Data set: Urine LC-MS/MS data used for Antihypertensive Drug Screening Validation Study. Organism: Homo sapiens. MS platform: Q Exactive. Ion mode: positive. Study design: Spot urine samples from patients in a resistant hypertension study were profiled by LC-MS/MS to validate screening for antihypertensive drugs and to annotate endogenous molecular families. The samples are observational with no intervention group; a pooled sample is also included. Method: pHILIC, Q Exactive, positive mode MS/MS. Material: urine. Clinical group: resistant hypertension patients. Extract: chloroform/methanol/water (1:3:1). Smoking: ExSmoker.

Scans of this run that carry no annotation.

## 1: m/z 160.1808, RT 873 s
72.0805 <100%>; 89.9860 <2%>; 100.0755 <3%>; 126.1280 <13%>; 160.1815 <13%>

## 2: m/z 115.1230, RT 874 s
55.0544 <39%>; 57.0576 <7%>; 58.0656 <3%>; 72.0805 <100%>; 74.0965 <40%>; 98.0961 <5%>; 115.1233 <5%>

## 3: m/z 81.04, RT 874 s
53.9977 <15%>; 54.0341 <100%>; 65.9939 <7%>; 69.0526 <5%>

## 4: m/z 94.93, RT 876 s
53.9978 <100%>; 54.0343 <45%>; 58.9896 <3%>; 68.0497 <5%>; 94.9302 <16%>

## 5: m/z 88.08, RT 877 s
60.9792 <2%>; 70.0650 <100%>; 71.0492 <6%>; 71.0685 <4%>

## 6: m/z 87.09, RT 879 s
53.0391 <11%>; 58.0656 <5%>; 70.0651 <100%>; 87.0921 <17%>

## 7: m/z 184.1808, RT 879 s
55.0543 <4%>; 56.0498 <4%>; 58.0651 <4%>; 70.0650 <40%>; 72.0806 <100%>; 84.0803 <4%>; 96.0810 <20%>; 97.0758 <8%>; 98.0962 <26%>; 113.1069 <85%>; 139.1234 <17%>; 141.1388 <8%>; 184.1821 <20%>

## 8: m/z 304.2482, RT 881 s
53.0024 <6%>; 55.0544 <14%>; 69.0700 <84%>; 83.0852 <3%>; 111.1165 <100%>; 199.1683 <13%>

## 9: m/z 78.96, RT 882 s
51.5506 <3%>; 52.0186 <8%>; 61.0110 <31%>; 62.0189 <11%>; 62.9900 <3%>; 63.2626 <3%>; 63.9978 <100%>

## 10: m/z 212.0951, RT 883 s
53.0023 <2%>; 58.0653 <16%>; 59.0494 <3%>; 70.0650 <2%>; 72.0807 <16%>; 88.0756 <4%>; 90.0915 <10%>; 96.0810 <1%>; 98.0962 <1%>; 100.1116 <1%>; 123.0110 <15%>; 141.0212 <1%>; 141.1388 <2%>; 167.1543 <1%>; 168.0686 <5%>; 212.0961 <100%>

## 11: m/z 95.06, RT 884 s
53.9979 <100%>; 54.0340 <42%>; 57.0509 <4%>; 68.0497 <10%>; 95.0603 <91%>

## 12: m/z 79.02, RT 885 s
52.0186 <11%>; 61.0110 <21%>; 62.0189 <5%>; 62.9900 <3%>; 63.9978 <100%>; 67.4767 <2%>; 76.0125 <2%>; 79.0213 <96%>

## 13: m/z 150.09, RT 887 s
62.9223 <3%>; 80.0499 <4%>; 92.0498 <8%>; 106.0651 <4%>; 107.0731 <100%>; 124.1144 <4%>; 150.0917 <71%>

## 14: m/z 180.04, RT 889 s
56.9652 <100%>; 59.8942 <3%>; 97.9912 <5%>; 105.0336 <17%>; 116.0013 <15%>; 134.0126 <4%>

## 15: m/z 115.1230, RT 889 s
55.0544 <35%>; 57.0575 <7%>; 58.0651 <3%>; 72.0806 <100%>; 74.0965 <40%>; 98.0961 <4%>; 115.1234 <4%>

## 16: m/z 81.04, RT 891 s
53.9977 <26%>; 54.0344 <100%>; 65.9933 <5%>

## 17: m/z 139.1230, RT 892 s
56.9653 <8%>; 59.0636 <1%>; 63.9564 <1%>; 70.0652 <13%>; 79.0539 <1%>; 80.9383 <1%>; 81.0697 <1%>; 84.0803 <1%>; 94.9292 <5%>; 96.0801 <1%>; 97.0757 <4%>; 98.0963 <12%>; 109.0764 <4%>; 110.0839 <4%>; 111.0554 <1%>; 111.0921 <19%>; 122.0972 <1%>; 124.0986 <1%>; 139.1233 <100%>

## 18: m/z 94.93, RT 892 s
53.9978 <100%>; 54.0342 <38%>; 68.0497 <10%>; 94.9292 <69%>

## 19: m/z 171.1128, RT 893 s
55.0547 <20%>; 57.0574 <4%>; 58.0651 <4%>; 70.0650 <6%>; 72.0447 <29%>; 72.0811 <57%>; 84.0803 <4%>; 86.0961 <6%>; 89.0708 <14%>; 100.1125 <86%>; 104.0984 <3%>; 108.0805 <5%>; 111.0921 <31%>; 113.1081 <4%>; 125.1076 <100%>; 126.1280 <3%>; 129.8844 <3%>; 171.1133 <76%>

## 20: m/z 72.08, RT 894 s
55.0544 <19%>; 56.0498 <2%>; 57.0575 <10%>; 72.0805 <100%>

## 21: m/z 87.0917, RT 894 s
53.0390 <12%>; 58.0655 <3%>; 70.0650 <100%>; 87.0919 <18%>

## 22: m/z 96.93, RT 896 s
70.0650 <47%>; 94.1152 <21%>; 96.9271 <100%>

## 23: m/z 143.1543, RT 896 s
55.0545 <16%>; 56.0498 <6%>; 58.0652 <27%>; 72.0806 <100%>; 86.0962 <30%>; 98.0961 <6%>; 100.1116 <89%>; 114.1143 <2%>; 143.1545 <5%>

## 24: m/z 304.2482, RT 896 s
53.0025 <5%>; 55.0545 <12%>; 69.0701 <71%>; 71.0492 <2%>; 83.0852 <3%>; 111.1165 <100%>; 199.1686 <12%>

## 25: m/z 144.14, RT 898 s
56.0578 <2%>; 58.0651 <4%>; 59.0688 <2%>; 72.0806 <100%>; 73.0840 <10%>; 78.9260 <2%>; 87.0997 <2%>; 98.0962 <3%>; 100.1116 <20%>; 101.1155 <17%>; 144.1392 <8%>

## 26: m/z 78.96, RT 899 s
52.0186 <11%>; 58.2958 <2%>; 61.0110 <27%>; 62.0185 <4%>; 63.9978 <100%>

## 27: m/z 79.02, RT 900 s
52.0186 <9%>; 52.2689 <2%>; 61.0110 <23%>; 62.0185 <4%>; 63.9979 <100%>; 71.3633 <2%>; 79.0213 <89%>

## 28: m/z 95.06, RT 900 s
53.9978 <100%>; 54.0344 <43%>; 68.0497 <4%>; 76.9200 <4%>; 95.0601 <89%>

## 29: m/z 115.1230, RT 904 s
55.0545 <38%>; 57.0576 <7%>; 72.0807 <100%>; 74.0966 <47%>; 98.0962 <4%>; 115.1235 <4%>

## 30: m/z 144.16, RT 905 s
55.0544 <4%>; 58.0656 <3%>; 72.0807 <100%>; 73.0840 <11%>; 78.0731 <2%>; 86.0961 <2%>; 87.0997 <4%>; 98.0962 <4%>; 99.1000 <2%>; 100.1115 <25%>; 101.1159 <16%>; 104.9713 <2%>
